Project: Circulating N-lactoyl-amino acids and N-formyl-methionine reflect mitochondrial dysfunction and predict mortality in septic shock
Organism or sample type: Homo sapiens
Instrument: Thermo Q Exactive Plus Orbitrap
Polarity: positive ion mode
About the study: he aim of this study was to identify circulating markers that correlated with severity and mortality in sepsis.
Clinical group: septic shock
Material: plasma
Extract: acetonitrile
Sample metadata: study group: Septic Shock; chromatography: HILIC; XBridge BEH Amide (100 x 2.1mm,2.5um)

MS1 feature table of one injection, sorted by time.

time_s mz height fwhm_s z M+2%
480 339.038 1.0e5 49 - -
480 242.907 6.3e4 32 - -
481 127.098 2.1e5 5 1 -
482 75.055 5.4e5 6 - -
482 180.904 1.1e5 47 - -
482 175.136 8.0e4 15 - -
482 146.980 7.4e4 309 - -
482 218.150 6.9e4 23 - -
484 88.076 5.2e5 6 - -
484 158.093 4.1e5 21 - -
484 175.125 3.8e5 17 - -
484 219.083 3.0e5 11 - -
484 175.129 2.3e5 17 - -
484 213.075 1.0e5 16 - -
484 145.108 8.1e4 12 - -
484 253.096 6.4e4 15 - -
485 197.101 6.5e5 15 1 -
485 175.040 9.1e4 16 - -
486 84.081 7.1e5 4 - -
486 123.594 1.1e5 7 - -
486 112.087 1.0e5 21 - -
486 177.119 7.8e4 20 - -
486 119.086 7.7e4 82 - -
486 177.126 6.3e4 19 - -
487 130.098 9.3e5 19 1 -
487 99.092 1.4e5 5 - -
487 175.132 1.2e5 19 - -
487 175.144 9.2e4 11 - -
487 157.108 8.1e4 22 - -
487 175.092 8.1e4 14 - -
489 70.065 3.0e5 11 1 -
489 85.040 1.2e5 456 - -
489 147.106 1.0e5 7 - -
489 161.121 7.9e4 5 - -
489 297.041 7.3e4 23 - -
490 176.116 1.2e6 21 - -
490 191.139 8.0e5 16 1 -
490 114.091 5.1e5 131 - -
490 80.049 3.5e5 7 - -
490 252.134 2.3e5 11 1 -
490 144.982 1.8e5 309 - -
490 289.053 1.6e5 19 - -
490 273.080 1.2e5 25 - -
490 116.107 1.1e5 20 - -
490 155.079 1.0e5 35 - -
490 205.092 8.6e4 12 - -
491 102.091 5.0e5 6 - -
491 183.110 1.8e5 12 - -
491 98.096 1.8e5 6 - -
491 207.051 1.5e5 14 - -
491 231.069 1.4e5 19 - -
491 177.061 8.2e4 31 - -
491 74.024 7.6e4 19 - -
492 359.164 1.7e5 12 - -
492 175.107 1.1e5 19 - -
492 162.126 9.2e4 14 - -
492 113.107 7.3e4 12 - -
494 191.077 1.2e6 17 1 -
494 311.035 1.4e5 20 - -
494 536.078 1.0e5 20 1 -
494 161.136 8.7e4 12 - -
494 190.157 8.6e4 11 - -
495 148.116 1.3e6 21 - -
495 129.102 3.9e5 25 1 -
495 179.128 3.8e5 11 2 -
495 185.069 1.9e5 16 - -
495 492.114 1.6e5 25 1 -
496 260.197 7.0e5 7 1 -
496 357.249 2.6e5 11 1 -
496 97.076 7.2e4 63 - -
496 101.107 6.5e4 12 - -
497 102.091 5.9e5 14 - -
497 99.092 2.9e5 18 - -
497 128.071 2.5e5 38 - -
497 514.097 1.7e5 29 1 -
497 117.102 6.3e4 29 - -
499 144.102 3.9e5 11 - -
499 114.066 3.1e5 180 - -
499 134.101 2.3e5 47 - -
500 72.081 8.8e4 30 - -
501 143.082 2.9e5 259 - -
505 115.087 9.4e5 49 1 -
505 128.954 7.9e5 8 - -
509 175.144 1.3e6 6 - -
510 128.954 8.5e5 12 - -
514 132.077 6.8e4 8 - -
515 176.141 8.1e4 11 - -
516 130.123 7.8e4 14 - -
520 128.954 7.6e5 5 - -
522 110.071 3.2e5 119 - -
525 128.954 7.0e5 9 - -
529 298.187 4.0e5 14 1 -
534 128.954 5.5e5 30 - -
534 325.161 1.2e5 32 1 -
538 159.149 9.1e5 18 1 -
543 189.087 1.3e5 78 - -
543 365.996 7.9e4 76 - -
543 227.064 6.8e4 93 - -
544 130.050 5.4e5 99 - -
544 104.071 3.7e5 503 - -
544 712.993 1.5e5 49 - -
544 471.976 8.7e4 70 - -
544 315.095 7.4e4 55 - -
544 445.969 7.1e4 71 - -
544 236.096 7.0e4 60 - -
553 367.991 1.3e6 69 1 -
553 156.077 1.3e6 13 - -
553 235.093 8.3e5 57 - -
553 389.973 5.8e5 82 1 -
553 114.091 5.1e5 134 - -
553 331.054 3.7e5 57 - -
553 344.014 2.8e5 62 - -
553 302.020 1.8e5 62 1 -
553 383.965 1.6e5 63 - -
553 487.950 1.6e5 91 1 -
553 405.947 1.4e5 78 - -
553 363.036 1.3e5 57 - -
553 734.975 1.2e5 52 - -
553 324.002 1.1e5 63 - -
553 691.011 8.4e4 44 - -
554 465.968 2.2e5 80 - -
554 443.986 1.8e5 63 - -
554 89.035 1.4e5 450 - -
554 509.933 6.6e4 101 - -
558 147.113 9.9e5 40 - -
558 708.038 8.6e4 52 - -
559 214.032 1.7e5 96 1 -
581 128.954 5.6e5 21 - -
586 128.954 6.1e5 5 - -
598 147.113 7.4e5 61 - -
633 128.954 7.5e5 87 - -
654 118.086 1.4e6 82 - -
658 147.113 5.0e5 56 - -
661 242.907 7.5e4 158 - -
679 128.954 6.1e5 29 - -
679 158.922 8.5e4 207 - -
692 142.948 7.7e5 160 - -
692 262.907 1.2e5 166 - -
693 114.066 2.2e5 38 - -
694 220.925 3.3e5 230 - -
705 298.903 6.4e4 251 - -
705 340.884 6.4e4 180 - -
719 118.086 1.3e6 46 - -
719 142.948 6.9e5 83 - -
719 156.077 4.5e5 13 - -
719 128.954 4.3e5 83 - -
719 300.892 1.1e5 166 - -
722 114.066 2.2e5 7 - -
728 114.066 2.1e5 7 - -
735 114.066 2.1e5 12 - -
735 219.048 6.3e4 199 - -
747 114.066 2.0e5 13 - -
756 215.016 4.0e5 169 - -
766 118.086 1.1e6 5 - -
766 114.066 2.0e5 16 - -
772 118.086 1.1e6 24 - -
795 203.053 9.7e4 109 - -
798 214.090 2.9e5 112 - -
798 198.944 2.8e5 120 - -
798 180.087 1.1e5 187 - -
805 144.066 6.8e4 355 - -
806 126.055 9.8e4 183 - -
806 124.039 6.7e4 217 - -
812 74.060 1.9e5 383 - -
819 88.058 1.2e5 113 - -
819 90.055 1.0e5 195 - -
820 84.044 3.7e5 168 - -
820 176.962 2.8e5 121 - -
820 114.066 2.2e5 13 - -
820 135.081 2.2e5 152 - -
820 100.039 8.4e4 247 - -
820 106.068 6.3e4 154 - -
822 276.921 9.5e4 190 - -
822 168.096 8.4e4 414 - -
824 346.020 6.9e4 287 - -
826 114.066 2.0e5 13 - -
826 224.965 1.2e5 75 - -
826 168.998 9.8e4 62 - -
836 290.906 8.6e4 82 - -
837 208.991 1.2e6 79 - -
837 161.024 6.0e5 67 1 -
839 274.932 1.5e5 78 - -
839 210.988 8.3e4 75 - -
840 254.975 3.8e5 84 - -
840 119.086 2.0e5 172 - -
841 209.990 1.2e5 76 1 -
844 316.979 7.4e4 105 - -
844 501.199 7.2e4 132 - -
844 96.995 6.8e4 71 - -
845 174.973 1.3e5 66 - -
847 118.086 1.4e6 97 - -
847 199.009 1.9e5 70 - -
847 240.000 1.7e5 80 1 -
847 313.983 1.4e5 56 1 -
847 317.172 1.1e5 10 1 -
847 240.998 1.1e5 96 - -
848 295.190 1.2e5 7 - -
849 191.073 3.6e5 39 1 -
851 229.050 7.4e5 25 1 4
851 231.066 5.8e5 26 1 3
